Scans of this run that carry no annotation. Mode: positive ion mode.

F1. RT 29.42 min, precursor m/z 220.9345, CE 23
90.977: 100, 202.066: 61, 182.844: 38, 165.055: 37, 170.921: 37
147.167: 36, 198.984: 35, 129.847: 34, 205.007: 34, 138.050: 31
150.899: 29

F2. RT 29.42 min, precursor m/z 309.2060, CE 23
88.978: 100, 250.958: 74, 197.844: 74, 116.136: 72, 117.851: 70

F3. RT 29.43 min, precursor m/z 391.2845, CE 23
268.617: 100, 65.603: 90, 109.372: 86, 79.849: 85, 66.919: 82
65.195: 82, 66.618: 78, 57.366: 74

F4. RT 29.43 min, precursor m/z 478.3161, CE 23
257.305: 100, 342.696: 94, 89.955: 92, 131.056: 86, 266.018: 78
94.929: 73

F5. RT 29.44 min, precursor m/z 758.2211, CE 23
299.061: 100, 429.089: 62, 503.107: 52, 359.028: 44, 281.051: 42
355.070: 37, 415.036: 31, 239.095: 14, 149.045: 14, 221.085: 12
341.018: 11, 202.089: 10, 167.056: 9, 295.103: 8

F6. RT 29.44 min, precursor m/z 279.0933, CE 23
279.093: 100, 202.066: 8, 228.965: 5, 144.102: 5, 212.776: 5
71.013: 5, 182.120: 5, 109.863: 4

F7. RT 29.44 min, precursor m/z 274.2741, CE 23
274.274: 100, 228.969: 25, 202.089: 8, 155.095: 4, 112.136: 4
215.132: 4, 85.116: 4

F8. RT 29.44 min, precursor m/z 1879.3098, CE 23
228.971: 100, 202.089: 51, 813.701: 33, 1107.396: 31, 1771.474: 30
730.853: 30, 301.497: 26

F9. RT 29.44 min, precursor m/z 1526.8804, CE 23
202.078: 100, 158.278: 28, 187.851: 28, 210.376: 27, 700.977: 26
172.204: 26, 432.696: 25, 1134.308: 25, 186.376: 25, 193.320: 25
176.540: 24, 187.862: 24, 249.291: 23, 210.450: 22

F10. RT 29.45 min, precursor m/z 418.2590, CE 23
202.078: 100, 155.670: 20, 203.082: 17, 57.518: 17, 87.625: 16
84.366: 16, 97.471: 16, 114.641: 16, 137.651: 15, 67.232: 15
196.370: 14

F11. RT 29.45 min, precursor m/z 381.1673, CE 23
381.167: 100, 202.078: 30, 203.083: 7, 55.038: 6, 194.862: 6

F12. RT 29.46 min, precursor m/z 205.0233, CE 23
205.023: 100, 202.078: 55, 88.978: 20

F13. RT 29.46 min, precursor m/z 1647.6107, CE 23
202.078: 100, 228.969: 31, 464.991: 29, 993.472: 29, 189.415: 29
216.256: 28, 253.961: 27

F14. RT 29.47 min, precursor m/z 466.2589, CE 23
202.078: 100, 228.961: 26, 418.006: 25, 416.017: 22, 204.936: 22
228.973: 21, 415.985: 21

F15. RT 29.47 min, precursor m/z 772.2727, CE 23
202.078: 100, 187.989: 21, 172.970: 20, 326.237: 20, 548.048: 19
599.240: 19, 88.978: 19, 200.777: 18, 751.552: 18, 341.702: 18
582.135: 17, 350.707: 17

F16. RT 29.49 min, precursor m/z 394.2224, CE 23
88.978: 100, 228.967: 97, 228.777: 83, 149.955: 82

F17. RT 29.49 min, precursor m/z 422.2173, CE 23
228.967: 100, 110.503: 95, 154.444: 93, 88.978: 88, 290.684: 73
122.775: 73, 54.467: 72, 115.444: 71

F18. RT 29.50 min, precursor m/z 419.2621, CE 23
89.993: 100, 54.218: 100, 94.152: 99, 68.301: 96, 77.065: 94
77.344: 94, 189.566: 91, 133.223: 88, 312.037: 87, 55.479: 81
116.245: 80

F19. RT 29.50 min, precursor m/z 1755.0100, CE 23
1277.740: 100, 839.625: 73, 193.966: 70, 226.754: 68

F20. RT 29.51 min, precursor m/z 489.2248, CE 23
489.226: 100, 202.066: 12, 418.993: 7, 333.013: 6, 400.986: 6
450.698: 6, 332.983: 6, 282.899: 6, 136.963: 6, 370.723: 5

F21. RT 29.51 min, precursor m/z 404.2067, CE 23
223.169: 100, 254.727: 96, 98.404: 90, 61.336: 90, 97.008: 89
52.087: 88, 101.653: 82

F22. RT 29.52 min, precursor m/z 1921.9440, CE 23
228.970: 100, 1364.036: 36, 917.859: 30, 205.974: 30, 641.268: 30
1807.506: 30, 592.310: 30, 688.015: 28, 225.450: 27

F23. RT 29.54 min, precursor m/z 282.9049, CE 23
57.998: 100, 58.064: 97

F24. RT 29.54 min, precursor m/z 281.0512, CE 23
281.052: 100, 231.052: 38, 236.244: 33

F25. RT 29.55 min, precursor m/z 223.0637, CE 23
223.063: 100, 202.089: 35, 202.066: 31, 125.921: 21, 125.830: 18
99.866: 17, 122.048: 16

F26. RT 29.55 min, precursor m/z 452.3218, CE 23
202.089: 100, 57.032: 82, 374.302: 74, 343.097: 71, 93.932: 69
133.852: 67, 129.989: 67, 302.844: 66, 108.980: 64

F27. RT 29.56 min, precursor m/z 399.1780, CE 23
399.178: 100, 202.066: 4, 88.978: 2, 375.132: 2, 226.108: 2
310.169: 2

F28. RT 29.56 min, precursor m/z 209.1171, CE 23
209.117: 100, 135.080: 65

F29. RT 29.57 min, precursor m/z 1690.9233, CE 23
1622.845: 100, 253.762: 91, 300.954: 83, 334.662: 82, 693.528: 82
1156.842: 82, 290.532: 80, 366.147: 79, 337.292: 78, 172.811: 76
280.360: 72

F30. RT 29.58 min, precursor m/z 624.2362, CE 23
252.073: 100, 137.884: 86, 391.876: 81, 402.652: 80, 303.274: 78
130.098: 74

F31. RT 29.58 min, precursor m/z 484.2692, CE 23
484.275: 100, 59.927: 31, 136.115: 29, 99.905: 29, 371.246: 28
307.850: 26

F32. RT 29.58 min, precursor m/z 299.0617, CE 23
225.128: 100, 69.537: 56, 162.348: 56, 83.676: 55, 82.353: 52
179.652: 52, 283.441: 51, 262.419: 51, 132.321: 50, 243.786: 50
73.285: 50, 83.672: 50, 117.293: 49, 69.535: 49

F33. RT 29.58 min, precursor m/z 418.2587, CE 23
286.601: 100, 65.060: 93, 78.663: 92, 262.783: 90, 97.457: 90
53.867: 89, 60.214: 86, 55.496: 85, 80.296: 84, 173.536: 84
81.859: 81, 53.168: 80

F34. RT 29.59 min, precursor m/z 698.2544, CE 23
88.978: 100, 239.095: 84, 275.895: 79, 318.965: 74, 295.104: 73

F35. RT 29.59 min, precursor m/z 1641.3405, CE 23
1621.885: 100, 548.238: 95, 708.192: 90, 290.969: 82, 974.819: 80
215.393: 79, 1211.140: 79, 159.417: 78, 522.137: 78, 222.248: 76
356.923: 75, 662.475: 75, 313.588: 71, 314.872: 69

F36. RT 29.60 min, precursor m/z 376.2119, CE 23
88.978: 100, 240.117: 93, 177.102: 90, 137.156: 90

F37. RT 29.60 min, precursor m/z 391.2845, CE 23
228.969: 100, 220.125: 75, 143.940: 68, 196.067: 68, 203.071: 62
107.060: 59

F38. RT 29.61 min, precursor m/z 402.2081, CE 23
202.089: 100, 228.965: 69, 182.872: 55, 381.865: 53, 279.935: 53
350.337: 52, 82.119: 51, 245.308: 49, 252.092: 49, 225.044: 46
178.059: 45

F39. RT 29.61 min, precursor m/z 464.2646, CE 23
202.089: 100, 381.760: 66, 402.863: 65, 301.160: 65, 104.006: 64
128.834: 63, 88.978: 61, 227.870: 58, 248.774: 54, 51.069: 54
257.909: 52, 159.039: 52, 179.163: 49

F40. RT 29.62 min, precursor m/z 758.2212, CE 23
299.061: 100, 429.089: 65, 503.107: 56, 355.070: 56, 359.028: 49
415.035: 48, 281.051: 29, 221.085: 17, 239.096: 17, 202.089: 13
341.017: 11, 167.056: 10, 225.043: 8, 758.227: 7

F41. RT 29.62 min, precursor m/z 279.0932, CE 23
279.093: 100, 70.887: 5, 221.900: 4, 249.006: 4, 262.214: 4
152.192: 4, 165.939: 4, 96.988: 4, 233.807: 3

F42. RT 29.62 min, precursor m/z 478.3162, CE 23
202.066: 100, 304.182: 59, 298.536: 50, 277.081: 50, 75.843: 49
448.603: 44

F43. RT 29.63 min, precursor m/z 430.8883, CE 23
228.970: 100, 361.025: 41, 132.150: 23, 360.028: 23, 61.959: 22
379.363: 21, 158.091: 21, 414.679: 21, 110.064: 20

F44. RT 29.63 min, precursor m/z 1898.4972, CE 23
943.849: 100, 1748.424: 100, 1177.958: 85, 1826.572: 85, 596.639: 82
640.448: 78, 415.945: 75, 439.475: 75, 515.407: 75, 460.791: 74

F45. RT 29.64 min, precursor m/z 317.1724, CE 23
317.173: 100, 88.978: 51, 259.123: 48, 152.807: 45, 311.669: 41
92.893: 37

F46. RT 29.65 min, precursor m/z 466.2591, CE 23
228.966: 100, 60.988: 51, 143.972: 49, 122.080: 46, 169.189: 44
76.971: 44

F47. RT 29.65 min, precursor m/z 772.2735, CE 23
202.089: 100, 221.083: 87, 390.269: 70, 565.554: 68, 669.244: 64
561.896: 64, 85.886: 62, 248.004: 58, 730.540: 56

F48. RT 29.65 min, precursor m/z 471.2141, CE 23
471.213: 100, 202.089: 33, 170.975: 16, 404.400: 16, 273.092: 16
227.929: 15, 122.049: 15, 183.218: 14

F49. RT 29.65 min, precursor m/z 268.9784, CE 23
86.763: 100, 254.107: 97, 50.737: 87, 127.687: 85, 81.019: 84
54.774: 83, 50.632: 77

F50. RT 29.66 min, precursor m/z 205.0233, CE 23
205.023: 100, 88.978: 20, 202.089: 16, 126.874: 12, 129.985: 10
193.075: 9, 68.030: 9

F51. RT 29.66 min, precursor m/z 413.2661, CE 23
413.266: 100, 202.089: 27, 161.043: 17, 402.291: 16, 240.930: 15
162.832: 15, 101.958: 14, 106.039: 14, 237.992: 14

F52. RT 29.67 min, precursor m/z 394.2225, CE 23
228.962: 100, 88.978: 55, 228.974: 53, 262.950: 52, 183.815: 47
53.894: 45, 192.247: 44, 177.092: 43, 50.994: 43, 50.076: 39

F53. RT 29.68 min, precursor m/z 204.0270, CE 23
204.027: 100, 175.932: 13, 82.033: 12, 88.978: 10, 105.031: 10
124.118: 10, 139.093: 9

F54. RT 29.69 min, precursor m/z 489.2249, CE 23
489.225: 100, 228.970: 6, 372.134: 6, 160.944: 6, 86.869: 5
53.007: 5

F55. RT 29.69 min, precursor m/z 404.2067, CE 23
228.966: 100, 120.913: 99, 271.224: 86, 245.117: 84, 358.859: 84
318.879: 84, 81.933: 82, 78.030: 79

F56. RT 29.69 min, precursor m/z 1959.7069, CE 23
202.089: 100, 1172.325: 65, 1337.888: 64, 1336.193: 60, 653.164: 60
619.648: 59, 1746.923: 59, 1742.869: 58, 741.320: 58, 975.999: 58
862.216: 56, 174.756: 52, 153.556: 51, 165.311: 51

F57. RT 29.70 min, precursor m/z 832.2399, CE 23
355.070: 100, 299.062: 27, 429.089: 18, 281.052: 15, 239.095: 14
107.967: 12, 671.780: 11, 392.357: 10, 806.529: 10, 396.224: 9
367.818: 9, 211.752: 9, 266.775: 8

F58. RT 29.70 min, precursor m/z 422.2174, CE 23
228.969: 100, 264.102: 75, 382.889: 67, 286.936: 67, 70.985: 62
275.138: 61, 207.854: 61

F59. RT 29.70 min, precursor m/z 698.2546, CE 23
202.077: 100, 203.082: 24, 427.654: 23, 524.296: 22, 317.824: 21
187.210: 20, 131.970: 19

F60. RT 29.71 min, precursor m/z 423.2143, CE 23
423.214: 100, 202.078: 39, 327.893: 7, 51.923: 6, 294.971: 6

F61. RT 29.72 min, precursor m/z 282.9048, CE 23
202.077: 100, 228.962: 22, 68.056: 20, 93.993: 19

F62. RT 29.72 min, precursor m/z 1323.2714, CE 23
202.078: 100, 1039.933: 16, 1191.891: 15, 252.954: 15, 552.280: 14
168.992: 14, 296.193: 14, 491.214: 14

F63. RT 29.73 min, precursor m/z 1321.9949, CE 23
228.969: 100, 202.078: 88, 337.791: 24, 402.402: 21, 431.137: 21
1033.918: 21

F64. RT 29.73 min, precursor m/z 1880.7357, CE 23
228.966: 100, 202.078: 89, 1385.719: 24, 377.270: 22, 580.303: 21
191.342: 20, 374.885: 20, 974.037: 19, 923.648: 19

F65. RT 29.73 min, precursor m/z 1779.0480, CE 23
202.078: 100, 190.299: 28, 783.214: 28, 265.056: 26, 843.111: 24
282.512: 23, 214.787: 23, 890.543: 23, 161.516: 23, 198.189: 22
226.104: 21

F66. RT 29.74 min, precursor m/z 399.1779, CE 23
399.178: 100, 202.078: 12, 203.084: 3, 57.042: 2, 118.110: 2

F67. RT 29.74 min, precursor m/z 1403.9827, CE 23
202.078: 100, 1175.562: 24, 1186.577: 23, 396.960: 23, 664.494: 23
906.689: 22, 742.283: 22, 298.224: 21, 152.013: 19

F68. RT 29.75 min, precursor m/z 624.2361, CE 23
88.978: 100, 79.694: 95, 242.516: 86, 267.256: 80, 68.530: 80
110.203: 80, 75.340: 80, 71.280: 74, 94.290: 73, 70.457: 71

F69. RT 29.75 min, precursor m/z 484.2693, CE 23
484.275: 100, 104.101: 36, 359.989: 36, 277.757: 33, 158.911: 31
169.792: 31, 253.935: 30, 321.987: 29, 182.117: 29, 180.092: 29

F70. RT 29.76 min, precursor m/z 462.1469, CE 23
228.958: 100, 228.974: 92, 61.931: 49, 132.844: 46, 129.171: 45
82.953: 43, 142.171: 38

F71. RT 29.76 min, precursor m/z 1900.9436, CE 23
1883.818: 100, 643.512: 91, 189.767: 86, 976.382: 85, 302.713: 85
370.851: 83, 250.311: 81, 471.686: 69

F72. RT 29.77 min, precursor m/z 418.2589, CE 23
228.971: 100, 228.955: 49, 286.855: 29, 127.033: 29, 88.978: 28
374.320: 26, 269.958: 24, 235.184: 24, 202.849: 24, 124.938: 24
118.137: 24, 148.981: 23

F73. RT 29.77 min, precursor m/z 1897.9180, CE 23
796.077: 100, 1059.653: 94, 1375.382: 94, 1884.574: 92, 531.021: 89
1319.083: 86, 175.710: 86, 256.295: 84, 432.792: 84, 178.242: 83
1749.380: 81, 329.461: 73

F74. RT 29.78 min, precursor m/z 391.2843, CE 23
141.891: 100, 217.652: 100, 75.748: 93, 61.329: 92, 147.906: 88

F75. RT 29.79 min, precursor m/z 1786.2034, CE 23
552.122: 100, 573.993: 95, 1247.213: 93, 250.965: 85, 154.034: 81

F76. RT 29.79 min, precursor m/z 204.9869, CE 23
204.987: 100, 88.978: 27, 153.198: 10, 106.068: 9, 51.989: 9

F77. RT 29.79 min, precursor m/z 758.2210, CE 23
299.062: 100, 503.108: 50, 429.088: 49, 355.070: 40, 359.029: 39
415.037: 38, 281.051: 35, 239.095: 22, 221.084: 13, 341.018: 11
295.103: 10, 475.002: 7, 369.124: 6, 149.045: 6

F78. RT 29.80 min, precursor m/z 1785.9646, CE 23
932.015: 100, 1398.883: 94, 910.641: 94, 1082.914: 87, 1113.231: 87
468.957: 87, 986.045: 85, 240.741: 85, 161.635: 83, 894.076: 79

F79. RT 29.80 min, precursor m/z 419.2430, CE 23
181.853: 100, 167.177: 99, 83.932: 98, 60.054: 96, 270.075: 95
396.284: 88

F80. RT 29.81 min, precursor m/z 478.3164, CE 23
202.089: 100, 373.328: 60, 104.009: 55, 274.994: 53, 409.407: 51
110.002: 47, 359.120: 47

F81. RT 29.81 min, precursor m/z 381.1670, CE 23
381.167: 100, 202.089: 9, 88.978: 6, 265.317: 5, 71.881: 5
128.881: 4

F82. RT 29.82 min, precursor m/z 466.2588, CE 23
336.047: 100, 310.987: 87, 240.039: 82, 402.780: 77

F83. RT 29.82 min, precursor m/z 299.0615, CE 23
228.970: 100, 112.024: 69, 177.107: 58, 50.063: 53

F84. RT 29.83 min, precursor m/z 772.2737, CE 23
202.089: 100, 88.978: 87, 228.971: 67, 80.948: 66, 227.128: 65
103.078: 63, 204.200: 63, 247.116: 63, 382.283: 57

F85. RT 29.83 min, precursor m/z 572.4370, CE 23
88.978: 100, 194.038: 86, 141.813: 83, 367.949: 83, 155.863: 77

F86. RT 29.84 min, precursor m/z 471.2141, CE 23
471.214: 100, 228.970: 17, 223.139: 13, 230.210: 13, 196.138: 12
302.224: 11, 160.187: 11

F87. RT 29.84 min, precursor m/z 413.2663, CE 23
413.267: 100, 228.970: 21, 123.073: 19, 208.049: 18, 95.046: 18
85.024: 17, 376.115: 17, 321.813: 16, 184.989: 16, 139.904: 16
224.176: 15, 121.128: 14

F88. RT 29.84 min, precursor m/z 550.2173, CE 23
202.089: 100, 244.789: 64, 182.167: 57, 233.886: 53, 345.135: 53
343.273: 52, 155.884: 51

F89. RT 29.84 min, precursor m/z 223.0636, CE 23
223.063: 100, 89.013: 22, 50.045: 21, 201.065: 19

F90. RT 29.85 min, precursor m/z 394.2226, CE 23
101.127: 100, 376.729: 89, 353.307: 78, 319.158: 75, 54.021: 75
63.896: 74, 169.936: 71

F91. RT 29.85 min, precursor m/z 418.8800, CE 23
99.028: 100, 180.073: 100, 383.841: 99, 193.196: 98, 351.169: 95
170.000: 95

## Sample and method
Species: Homo sapiens
Instrument: Thermo Orbitrap Exploris 240
Treatment: mock infection
Material: cultured fibroblast cells
Strain: HFF-hTERT fibroblasts
Time: 48 hours post infection
Sample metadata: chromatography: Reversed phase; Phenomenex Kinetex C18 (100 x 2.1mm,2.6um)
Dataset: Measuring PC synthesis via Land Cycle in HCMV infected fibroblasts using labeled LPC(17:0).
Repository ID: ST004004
